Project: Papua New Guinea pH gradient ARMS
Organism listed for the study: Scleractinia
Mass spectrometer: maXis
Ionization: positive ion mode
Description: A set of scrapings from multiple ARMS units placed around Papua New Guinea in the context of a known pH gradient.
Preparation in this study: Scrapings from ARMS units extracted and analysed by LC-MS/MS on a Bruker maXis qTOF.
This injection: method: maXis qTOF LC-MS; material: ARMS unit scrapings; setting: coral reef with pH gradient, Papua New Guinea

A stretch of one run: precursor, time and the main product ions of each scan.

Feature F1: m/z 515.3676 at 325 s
219.079 : 96
247.052 : 120
267.091 : 86
293.209 : 99
308.259 : 116
320.871 : 120
329.247 : 210
330.250 : 99
334.881 : 92
343.196 : 99
345.245 : 109
348.277 : 94
375.243 : 92
377.161 : 97
414.295 : 88
425.296 : 92
457.184 : 103
485.123 : 116
496.321 : 96
498.407 : 92
513.355 : 279
515.368 : 999

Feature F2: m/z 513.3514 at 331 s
123.040 : 138
129.990 : 118
196.127 : 135
200.953 : 121
216.928 : 192
222.189 : 135
249.184 : 111
259.156 : 118
259.945 : 108
286.047 : 125
327.233 : 140
345.257 : 172
346.245 : 155
353.100 : 113
353.190 : 116
378.927 : 116
392.245 : 111
425.292 : 197
427.325 : 113
498.252 : 125
511.332 : 153
513.358 : 999

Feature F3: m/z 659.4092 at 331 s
107.969 : 117
250.112 : 115
252.892 : 135
294.944 : 117
341.150 : 107
346.086 : 170
371.160 : 112
382.915 : 122
391.204 : 115
399.264 : 160
481.828 : 107
508.257 : 140
523.850 : 152
588.823 : 105
599.144 : 105
615.279 : 122
624.370 : 125
629.918 : 142
648.139 : 135
656.440 : 120
657.394 : 257
659.411 : 999

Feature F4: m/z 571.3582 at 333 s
132.995 : 94
168.989 : 88
173.073 : 105
211.058 : 107
269.153 : 92
284.141 : 86
369.195 : 103
369.241 : 88
380.108 : 113
382.837 : 95
384.892 : 95
386.177 : 120
392.835 : 88
393.324 : 138
404.954 : 120
407.088 : 88
484.356 : 86
499.313 : 95
514.422 : 90
515.221 : 111
569.297 : 90
571.360 : 999

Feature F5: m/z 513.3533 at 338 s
191.104 : 35
209.111 : 35
227.948 : 34
263.887 : 34
277.176 : 63
327.230 : 50
340.925 : 41
345.240 : 412
346.240 : 131
373.228 : 55
373.262 : 40
374.246 : 40
412.110 : 34
429.294 : 139
430.311 : 80
435.245 : 32
467.243 : 35
495.376 : 33
496.369 : 46
510.340 : 31
511.303 : 34
513.356 : 999

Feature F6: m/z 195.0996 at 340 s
93.033 : 122
95.049 : 360
103.059 : 149
105.069 : 67
109.001 : 103
111.045 : 140
121.027 : 999
122.027 : 80
122.934 : 46
131.948 : 67
135.062 : 119
139.046 : 129
141.069 : 135
149.054 : 99
183.039 : 113
185.086 : 122

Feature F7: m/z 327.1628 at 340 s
98.976 : 250
109.027 : 406
122.013 : 182
124.995 : 200
127.039 : 849
145.049 : 780
149.060 : 293
149.135 : 353
152.022 : 300
158.997 : 596
162.021 : 206
163.061 : 337
170.034 : 190
178.028 : 182
191.038 : 556
200.046 : 253
201.007 : 343
209.049 : 206
219.014 : 999
261.031 : 443
261.127 : 235
279.042 : 517

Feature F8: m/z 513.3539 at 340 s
124.049 : 36
158.963 : 33
165.093 : 41
178.110 : 32
183.144 : 36
195.031 : 35
240.049 : 38
279.191 : 68
292.784 : 36
294.175 : 32
326.223 : 41
345.239 : 399
346.245 : 82
373.235 : 161
411.297 : 73
418.132 : 38
429.298 : 357
430.307 : 163
471.923 : 33
495.352 : 56
511.342 : 66
513.355 : 999

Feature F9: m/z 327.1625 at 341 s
97.028 : 309
99.047 : 273
127.038 : 475
137.020 : 322
140.027 : 331
145.047 : 999
149.031 : 309
149.128 : 314
158.998 : 874
163.067 : 390
169.025 : 273
170.032 : 314
173.028 : 529
191.044 : 318
200.043 : 287
201.004 : 470
219.017 : 435
219.271 : 305
261.027 : 591
275.156 : 300
279.036 : 470
280.944 : 296

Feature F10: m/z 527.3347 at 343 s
170.060 : 193
181.079 : 123
184.069 : 151
215.182 : 118
215.912 : 115
235.105 : 160
259.073 : 145
264.932 : 154
281.086 : 145
292.086 : 160
307.146 : 129
312.200 : 115
326.230 : 154
334.194 : 157
359.086 : 190
371.206 : 165
389.070 : 162
393.270 : 120
419.171 : 129
467.309 : 143
525.313 : 266
527.336 : 999

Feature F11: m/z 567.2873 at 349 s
107.081 : 90
114.128 : 124
121.100 : 128
137.058 : 152
158.972 : 90
175.111 : 88
182.060 : 108
207.096 : 88
313.054 : 91
351.206 : 135
398.309 : 110
424.254 : 126
440.822 : 102
447.260 : 170
451.026 : 82
452.244 : 112
465.253 : 82
487.272 : 101
507.266 : 157
508.308 : 86
565.286 : 110
567.290 : 999

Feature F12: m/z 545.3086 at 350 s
137.058 : 561
138.060 : 286
145.106 : 375
157.099 : 295
159.124 : 215
161.062 : 292
177.092 : 189
184.076 : 286
197.127 : 366
203.106 : 999
203.174 : 183
204.110 : 515
205.123 : 200
205.165 : 220
221.152 : 292
231.177 : 300
240.178 : 223
249.159 : 192
254.188 : 223
289.212 : 232
295.169 : 215
393.116 : 206

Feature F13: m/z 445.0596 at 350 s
90.978 : 207
158.965 : 135
171.099 : 149
178.897 : 146
179.139 : 155
188.917 : 138
199.118 : 168
201.010 : 127
245.060 : 119
289.036 : 190
291.155 : 116
298.086 : 146
334.882 : 127
344.226 : 201
347.089 : 373
348.093 : 152
363.201 : 141
365.104 : 999
366.106 : 224
371.214 : 135
379.306 : 157
443.212 : 116

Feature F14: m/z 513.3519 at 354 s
112.086 : 126
132.991 : 139
187.032 : 129
206.991 : 141
209.106 : 126
224.109 : 151
231.908 : 119
266.903 : 121
280.180 : 121
280.963 : 119
304.929 : 144
315.882 : 182
320.982 : 131
344.226 : 247
345.244 : 169
346.212 : 156
346.242 : 151
401.259 : 172
415.184 : 131
427.290 : 156
511.337 : 999
513.352 : 545

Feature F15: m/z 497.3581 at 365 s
149.060 : 70
168.935 : 70
191.103 : 203
198.035 : 95
220.938 : 74
246.189 : 77
273.191 : 120
329.244 : 999
329.310 : 68
330.249 : 237
347.226 : 74
357.239 : 181
411.860 : 72
413.210 : 72
413.303 : 312
414.310 : 122
414.740 : 68
415.316 : 95
420.304 : 77
424.213 : 70
435.224 : 75
497.360 : 903

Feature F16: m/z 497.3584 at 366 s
118.053 : 195
135.120 : 169
140.139 : 149
173.076 : 186
191.105 : 358
192.107 : 195
197.124 : 160
203.180 : 181
216.940 : 149
279.158 : 151
291.087 : 140
329.245 : 792
330.245 : 451
346.912 : 149
357.239 : 178
395.285 : 163
413.302 : 332
414.311 : 143
457.223 : 151
480.342 : 213
495.461 : 151
497.359 : 999

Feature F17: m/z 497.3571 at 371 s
107.965 : 149
158.961 : 175
184.069 : 161
184.891 : 129
191.104 : 175
203.069 : 134
208.939 : 129
226.950 : 137
252.196 : 146
307.170 : 152
313.019 : 149
321.773 : 178
329.246 : 254
330.251 : 196
340.231 : 140
361.235 : 143
381.899 : 134
419.863 : 149
461.300 : 129
481.369 : 143
495.370 : 298
497.358 : 999

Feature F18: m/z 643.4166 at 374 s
175.032 : 109
192.949 : 90
226.939 : 81
228.056 : 135
268.902 : 101
327.017 : 88
355.260 : 124
356.830 : 73
363.182 : 88
387.982 : 139
429.027 : 105
463.358 : 84
468.354 : 75
471.067 : 107
471.802 : 90
526.814 : 126
534.313 : 90
535.271 : 88
537.165 : 84
553.187 : 107
587.292 : 131
643.418 : 999

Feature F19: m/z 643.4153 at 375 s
149.137 : 71
226.957 : 65
256.876 : 61
279.180 : 68
288.921 : 88
289.137 : 61
298.886 : 62
311.194 : 104
326.891 : 98
370.883 : 83
376.318 : 67
408.148 : 56
424.869 : 79
444.125 : 91
464.022 : 64
508.179 : 80
509.193 : 82
525.316 : 62
595.198 : 65
596.330 : 77
600.214 : 62
643.420 : 999

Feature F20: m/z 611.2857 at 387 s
164.084 : 38
169.082 : 44
179.083 : 55
200.942 : 63
423.098 : 36
429.232 : 61
489.256 : 79
494.273 : 65
513.166 : 42
517.263 : 35
537.253 : 49
538.260 : 148
539.259 : 64
549.283 : 346
550.283 : 191
551.269 : 57
552.299 : 51
565.272 : 69
567.294 : 139
568.293 : 109
569.295 : 68
611.286 : 999

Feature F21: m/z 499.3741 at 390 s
104.114 : 65
209.112 : 183
210.117 : 81
211.125 : 44
230.939 : 46
280.890 : 48
289.165 : 43
292.927 : 43
313.250 : 266
314.255 : 68
315.260 : 44
329.247 : 47
347.257 : 265
348.265 : 71
350.275 : 52
365.207 : 98
411.275 : 52
429.226 : 48
438.303 : 44
481.366 : 54
497.353 : 83
499.376 : 999

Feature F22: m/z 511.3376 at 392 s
90.976 : 51
104.106 : 48
105.112 : 47
162.947 : 56
184.074 : 53
188.141 : 46
220.951 : 49
223.130 : 50
259.125 : 65
289.134 : 48
313.210 : 53
330.062 : 47
334.248 : 46
340.191 : 57
358.203 : 67
359.214 : 50
448.242 : 50
467.334 : 79
469.337 : 46
473.317 : 46
493.330 : 98
511.340 : 999

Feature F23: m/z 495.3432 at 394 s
127.036 : 41
158.962 : 41
184.072 : 138
190.131 : 41
191.102 : 39
192.126 : 39
231.895 : 39
232.933 : 46
298.887 : 39
308.246 : 42
327.228 : 535
328.233 : 79
329.226 : 66
330.203 : 38
355.222 : 150
356.228 : 81
361.182 : 42
394.276 : 38
411.285 : 262
412.286 : 50
493.359 : 41
495.345 : 999

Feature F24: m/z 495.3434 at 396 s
104.109 : 48
166.978 : 30
175.106 : 67
191.102 : 58
192.111 : 26
257.151 : 39
327.227 : 635
328.233 : 197
329.238 : 39
336.252 : 27
339.233 : 26
355.224 : 215
356.227 : 50
358.230 : 28
393.269 : 38
411.286 : 250
412.240 : 25
412.290 : 118
455.285 : 32
476.417 : 29
477.331 : 61
495.345 : 999

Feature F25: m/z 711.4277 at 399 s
226.957 : 190
273.954 : 200
315.149 : 252
330.930 : 141
351.907 : 164
353.911 : 147
363.188 : 229
365.141 : 144
371.166 : 134
373.232 : 193
379.219 : 151
391.175 : 193
391.213 : 236
439.160 : 141
440.847 : 187
440.891 : 157
506.108 : 138
524.112 : 144
598.336 : 190
616.862 : 183
669.252 : 147
711.435 : 999

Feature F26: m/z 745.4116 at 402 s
134.083 : 185
134.997 : 178
158.963 : 155
191.063 : 185
226.954 : 178
229.131 : 188
278.895 : 135
281.187 : 192
320.875 : 145
345.205 : 141
357.177 : 202
371.160 : 148
392.852 : 172
404.951 : 135
489.376 : 158
501.121 : 172
530.379 : 141
543.117 : 330
573.284 : 128
575.822 : 138
709.231 : 128
745.416 : 999

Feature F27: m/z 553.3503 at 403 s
172.038 : 96
189.081 : 111
217.192 : 107
223.062 : 122
234.923 : 107
247.096 : 105
247.120 : 132
262.918 : 143
288.914 : 141
293.128 : 111
300.903 : 130
301.128 : 141
443.003 : 128
462.995 : 122
463.229 : 211
463.971 : 107
493.314 : 98
494.376 : 149
550.798 : 102
551.268 : 109
551.334 : 105
553.349 : 999

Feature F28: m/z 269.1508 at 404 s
102.039 : 226
105.071 : 623
116.058 : 329
118.072 : 242
128.061 : 372
129.070 : 478
131.085 : 307
133.066 : 326
141.068 : 878
143.083 : 623
145.061 : 369
153.065 : 270
154.076 : 623
155.085 : 999
157.099 : 382
165.070 : 363
167.085 : 596
169.099 : 258
181.097 : 304
181.137 : 233
209.130 : 289
211.148 : 301

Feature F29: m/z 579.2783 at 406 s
255.099 : 37
293.139 : 42
309.114 : 999
310.118 : 251
311.119 : 42
311.147 : 65
313.108 : 37
327.126 : 412
328.129 : 97

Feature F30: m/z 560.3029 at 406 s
119.092 : 104
129.066 : 158
131.085 : 174
169.098 : 144
174.871 : 120
182.076 : 152
188.122 : 111
202.092 : 101
211.150 : 111
254.099 : 114
271.169 : 508
272.174 : 134
273.053 : 111
289.111 : 99
290.140 : 102
293.149 : 149
309.115 : 999
310.121 : 174
311.137 : 120
327.127 : 509
423.202 : 113
558.357 : 101
